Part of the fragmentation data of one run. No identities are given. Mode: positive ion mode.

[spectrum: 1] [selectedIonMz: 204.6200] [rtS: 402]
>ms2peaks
97.100; 343
98.977; 154
123.114; 141
135.113; 184
149.010; 611
151.017; 194
157.982; 139
167.023; 999
//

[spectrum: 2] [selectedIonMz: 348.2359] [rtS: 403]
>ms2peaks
109.100; 359
160.040; 555
184.939; 296
191.105; 435
219.069; 282
219.210; 392
238.223; 301
242.895; 593
254.874; 650
269.920; 999
272.888; 172
293.776; 76
309.148; 359
311.191; 731
311.259; 339
320.907; 320
321.911; 315
328.256; 315
329.199; 335
329.885; 282
330.844; 186
//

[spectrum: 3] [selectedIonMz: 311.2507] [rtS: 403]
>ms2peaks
139.985; 771
193.168; 967
203.176; 945
213.180; 727
232.924; 890
256.216; 424
259.083; 738
269.298; 662
274.242; 597
279.900; 825
282.891; 782
287.928; 999
291.859; 347
292.164; 967
293.209; 760
303.362; 358
309.166; 587
//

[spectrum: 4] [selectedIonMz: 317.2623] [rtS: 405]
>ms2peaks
96.087; 77
97.098; 113
99.112; 183
109.099; 221
125.130; 197
137.132; 255
150.015; 52
151.146; 211
207.219; 111
212.927; 94
225.220; 553
230.843; 56
243.240; 110
261.241; 152
266.944; 97
274.142; 97
286.890; 125
299.260; 999
299.327; 135
300.267; 672
315.175; 117
//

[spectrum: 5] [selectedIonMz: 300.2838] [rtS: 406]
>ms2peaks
95.094; 309
112.987; 237
135.114; 247
193.113; 222
198.118; 253
211.107; 272
213.007; 206
216.141; 412
225.052; 303
225.222; 159
244.844; 87
263.232; 209
277.072; 156
281.241; 290
283.173; 668
283.264; 999
//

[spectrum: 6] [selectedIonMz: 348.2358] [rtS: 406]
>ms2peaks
81.074; 140
95.085; 170
111.083; 162
113.994; 100
121.101; 121
131.002; 154
135.111; 160
149.011; 140
149.133; 209
153.162; 101
178.176; 135
199.066; 95
223.053; 283
237.211; 82
237.234; 131
242.935; 204
269.134; 135
272.882; 93
275.108; 39
293.176; 247
295.178; 98
296.305; 68
308.950; 101
311.189; 325
311.255; 215
312.193; 453
329.203; 370
329.263; 112
329.901; 45
330.293; 151
331.263; 110
348.240; 999
//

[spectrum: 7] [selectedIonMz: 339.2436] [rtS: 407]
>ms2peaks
90.054; 999
119.084; 654
121.098; 924
221.035; 560
249.109; 999
272.856; 243
322.278; 896
323.232; 532
337.107; 112
//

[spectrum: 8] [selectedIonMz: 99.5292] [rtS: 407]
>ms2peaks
88.025; 999
97.032; 818
//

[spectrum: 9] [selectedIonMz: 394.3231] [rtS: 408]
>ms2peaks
95.088; 188
96.092; 125
97.096; 98
107.090; 133
112.109; 183
113.112; 89
121.103; 110
126.095; 105
138.090; 72
157.084; 112
166.124; 117
176.904; 115
187.147; 70
194.154; 51
205.085; 97
226.121; 64
237.214; 54
251.212; 93
253.197; 111
264.229; 77
265.145; 140
269.055; 90
272.888; 106
282.212; 79
308.913; 62
315.183; 90
317.207; 77
333.360; 43
348.331; 999
348.433; 103
349.331; 80
358.307; 130
377.324; 75
391.674; 49
392.309; 129
//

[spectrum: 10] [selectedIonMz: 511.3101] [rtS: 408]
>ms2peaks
133.086; 133
137.134; 113
175.090; 56
177.110; 250
179.180; 61
195.126; 61
208.982; 66
218.093; 56
219.213; 161
221.154; 57
230.963; 65
255.232; 252
269.244; 56
277.086; 70
281.242; 412
309.275; 73
339.209; 59
341.053; 61
353.217; 66
386.475; 67
387.319; 65
397.271; 107
398.264; 56
402.972; 70
418.148; 92
455.317; 64
499.366; 74
507.492; 73
508.307; 152
508.504; 65
508.807; 82
509.292; 89
509.318; 73
509.536; 60
511.318; 999
//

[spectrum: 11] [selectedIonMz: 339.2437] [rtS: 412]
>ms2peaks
131.002; 383
131.025; 819
137.058; 227
167.061; 424
170.212; 116
180.042; 331
189.071; 598
219.029; 500
224.096; 128
229.124; 500
263.076; 267
272.880; 279
279.166; 999
281.184; 534
297.085; 366
297.178; 378
298.917; 383
303.180; 395
315.143; 674
315.179; 534
316.196; 465
319.199; 279
337.100; 865
//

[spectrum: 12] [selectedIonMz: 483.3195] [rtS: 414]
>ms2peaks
89.050; 356
133.083; 356
151.096; 226
181.090; 313
182.038; 339
192.149; 352
242.832; 330
283.176; 999
284.176; 269
285.178; 347
289.216; 313
290.898; 217
293.285; 239
301.100; 374
316.228; 226
322.324; 256
334.989; 313
337.206; 604
345.207; 391
376.264; 304
384.251; 261
386.892; 443
397.880; 252
406.331; 347
427.213; 204
437.354; 282
442.047; 313
463.124; 248
467.367; 422
481.319; 382
//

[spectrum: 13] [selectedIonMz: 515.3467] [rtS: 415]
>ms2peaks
89.062; 14
95.083; 18
119.085; 14
127.152; 14
133.093; 46
166.163; 14
189.042; 15
195.121; 24
196.086; 24
205.207; 13
241.122; 23
269.250; 44
270.246; 15
281.247; 22
282.258; 21
295.272; 16
297.132; 13
306.332; 19
311.155; 19
328.196; 13
330.200; 14
333.193; 19
362.876; 18
402.033; 19
413.908; 17
416.215; 13
426.224; 16
440.858; 14
455.995; 13
504.262; 16
512.965; 23
513.349; 42
515.353; 999
//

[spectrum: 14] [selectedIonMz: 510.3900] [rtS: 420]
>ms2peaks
89.058; 41
133.083; 70
177.159; 41
254.151; 47
255.233; 999
256.233; 70
257.234; 57
269.242; 78
270.245; 55
281.246; 329
304.281; 50
397.251; 41
493.379; 117
494.373; 136
507.484; 54
510.388; 115
//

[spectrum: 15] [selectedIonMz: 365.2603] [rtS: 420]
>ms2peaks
107.083; 999
227.958; 615
239.078; 562
299.165; 473
360.973; 196
//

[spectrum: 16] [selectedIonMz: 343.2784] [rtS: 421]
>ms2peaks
109.105; 311
109.124; 113
121.104; 279
123.118; 236
153.123; 272
160.052; 328
177.105; 254
233.224; 127
233.898; 236
234.222; 272
251.232; 999
252.237; 212
268.821; 406
303.186; 226
325.277; 551
341.276; 251
//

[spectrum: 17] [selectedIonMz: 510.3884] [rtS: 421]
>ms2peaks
91.050; 329
99.044; 250
133.083; 245
174.120; 282
188.102; 268
190.951; 236
218.101; 323
233.044; 204
233.114; 224
247.042; 239
255.228; 999
259.906; 134
270.258; 239
277.185; 192
283.256; 361
321.124; 274
342.925; 297
348.139; 192
365.161; 169
375.026; 151
379.213; 210
397.278; 303
425.832; 262
427.277; 131
433.943; 210
488.279; 224
489.266; 271
491.254; 253
491.784; 166
494.373; 213
495.338; 245
498.487; 431
507.492; 649
508.397; 160
//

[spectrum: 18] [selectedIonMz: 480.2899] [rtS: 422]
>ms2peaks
108.100; 503
141.127; 289
147.050; 517
149.128; 944
166.088; 881
167.052; 647
216.119; 489
219.209; 565
223.062; 675
245.223; 227
249.122; 586
281.246; 758
282.247; 999
284.053; 117
297.089; 523
299.063; 420
325.193; 241
350.737; 475
361.228; 579
368.876; 372
373.273; 647
375.198; 778
387.272; 386
395.222; 386
435.851; 661
445.253; 579
465.222; 413
470.538; 124
477.321; 241
477.789; 544
477.854; 351
478.166; 510
//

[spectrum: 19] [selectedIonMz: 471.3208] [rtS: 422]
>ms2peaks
109.102; 550
133.085; 597
137.155; 704
167.105; 315
184.891; 557
195.065; 476
209.127; 436
269.248; 999
270.337; 758
291.227; 322
295.140; 523
311.279; 537
351.282; 181
352.715; 483
357.046; 443
370.348; 194
392.884; 248
393.197; 530
406.979; 161
410.209; 402
436.269; 590
451.285; 335
456.345; 443
//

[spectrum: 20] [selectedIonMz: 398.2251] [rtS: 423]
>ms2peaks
149.022; 335
150.025; 21
167.035; 15
224.074; 20
226.086; 16
233.116; 73
239.095; 25
240.101; 125
241.103; 22
252.063; 50
266.079; 59
268.096; 98
269.103; 31
296.126; 61
297.127; 30
314.138; 19
398.231; 999
//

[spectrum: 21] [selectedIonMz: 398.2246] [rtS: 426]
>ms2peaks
121.026; 91
131.058; 64
149.024; 999
150.023; 85
150.045; 56
166.120; 45
167.035; 144
168.030; 59
183.132; 62
226.079; 50
233.121; 165
234.117; 83
239.095; 118
240.063; 77
240.100; 95
241.107; 91
249.081; 72
251.086; 49
252.063; 61
266.079; 294
267.089; 50
268.096; 320
269.100; 67
271.081; 60
296.133; 69
297.134; 58
314.149; 114
340.033; 50
344.225; 51
350.349; 52
360.689; 69
369.188; 69
369.218; 53
370.196; 86
379.301; 57
396.348; 45
//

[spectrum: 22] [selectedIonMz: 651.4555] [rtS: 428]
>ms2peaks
133.086; 96
177.110; 75
219.205; 62
281.246; 999
282.249; 141
295.263; 49
413.325; 42
//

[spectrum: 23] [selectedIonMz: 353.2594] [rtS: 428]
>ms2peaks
90.043; 774
95.084; 175
96.044; 683
111.114; 450
170.991; 732
189.000; 533
203.019; 341
218.021; 466
245.079; 691
251.044; 708
284.785; 691
293.181; 583
295.063; 999
309.098; 549
311.151; 425
311.189; 500
312.191; 491
313.151; 649
315.880; 549
328.153; 649
329.156; 933
329.183; 466
329.211; 408
331.298; 641
351.180; 300
351.210; 399
351.275; 383
//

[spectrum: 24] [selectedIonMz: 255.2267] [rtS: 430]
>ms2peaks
83.083; 153
87.081; 72
95.083; 107
97.061; 72
97.099; 111
101.067; 53
101.098; 105
109.098; 174
111.079; 247
111.115; 122
115.114; 72
116.964; 53
121.102; 168
122.110; 111
127.109; 53
129.091; 162
135.116; 224
139.109; 117
143.110; 131
149.131; 177
153.126; 137
157.117; 64
161.136; 84
163.146; 281
167.139; 101
168.146; 86
171.135; 91
177.160; 96
181.157; 118
190.001; 61
199.169; 85
219.211; 680
220.213; 197
237.218; 999
238.225; 241
238.935; 67
//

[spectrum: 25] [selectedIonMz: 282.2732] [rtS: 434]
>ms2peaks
79.054; 70
88.956; 69
95.088; 56
97.102; 15
109.100; 40
125.130; 8
141.159; 49
163.152; 59
177.162; 60
181.050; 44
183.171; 50
185.029; 39
185.166; 41
198.222; 52
199.088; 69
207.097; 48
212.200; 53
225.241; 44
240.232; 48
247.248; 79
263.909; 48
265.254; 171
265.295; 47
282.277; 999
//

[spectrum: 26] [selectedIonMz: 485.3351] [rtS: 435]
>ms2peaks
95.087; 27
133.091; 18
137.009; 25
177.111; 31
213.107; 26
221.121; 20
237.221; 32
245.078; 32
252.865; 38
263.079; 23
277.009; 27
295.262; 22
296.262; 21
342.876; 21
359.095; 23
378.221; 20
388.237; 22
429.288; 32
450.383; 17
457.868; 19
460.940; 32
469.351; 19
479.938; 31
481.270; 33
482.284; 18
483.315; 15
483.400; 32
485.342; 999
//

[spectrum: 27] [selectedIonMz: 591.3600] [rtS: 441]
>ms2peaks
133.084; 160
177.110; 63
187.137; 49
237.143; 43
259.199; 51
274.948; 49
283.262; 146
284.267; 51
297.279; 139
303.156; 51
311.291; 41
321.210; 63
332.674; 78
347.239; 75
365.311; 58
372.338; 41
376.286; 66
430.271; 84
455.292; 51
471.030; 45
482.784; 68
533.809; 66
549.269; 44
551.174; 56
551.307; 37
571.465; 45
573.987; 53
577.419; 47
588.465; 37
591.366; 999
//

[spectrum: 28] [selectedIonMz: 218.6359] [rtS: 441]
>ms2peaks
127.108; 46
149.012; 154
149.129; 209
200.923; 118
202.056; 135
207.132; 133
216.146; 154
217.033; 158
217.106; 999
//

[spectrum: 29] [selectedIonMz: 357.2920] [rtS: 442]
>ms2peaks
80.973; 463
97.104; 291
107.054; 404
107.081; 152
108.082; 400
116.049; 315
121.095; 327
147.108; 179
153.167; 140
177.164; 467
247.243; 797
248.124; 117
248.249; 222
257.096; 183
259.220; 276
261.097; 241
265.252; 906
265.791; 159
266.254; 315
316.295; 260
326.866; 62
339.288; 999
340.295; 556
340.793; 47
349.382; 276
357.289; 74
//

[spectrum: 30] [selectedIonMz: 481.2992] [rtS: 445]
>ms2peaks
205.977; 99
226.950; 44
233.115; 118
235.863; 106
253.987; 143
276.153; 117
281.894; 139
282.296; 99
283.255; 522
283.301; 127
321.146; 212
324.874; 111
325.306; 131
342.045; 48
367.280; 192
387.170; 79
415.040; 132
428.253; 118
429.240; 159
434.246; 132
461.357; 155
462.344; 101
465.344; 138
481.306; 999
//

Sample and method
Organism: Homo sapiens
Mass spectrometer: maXis
Clinical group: healthy
Material: facial skin swab
Method: C18 reverse phase, ESI positive, maXis
Extract: ethanol-water 1:1
Title: Shiseido skin samples
Tags: skin, beauty products
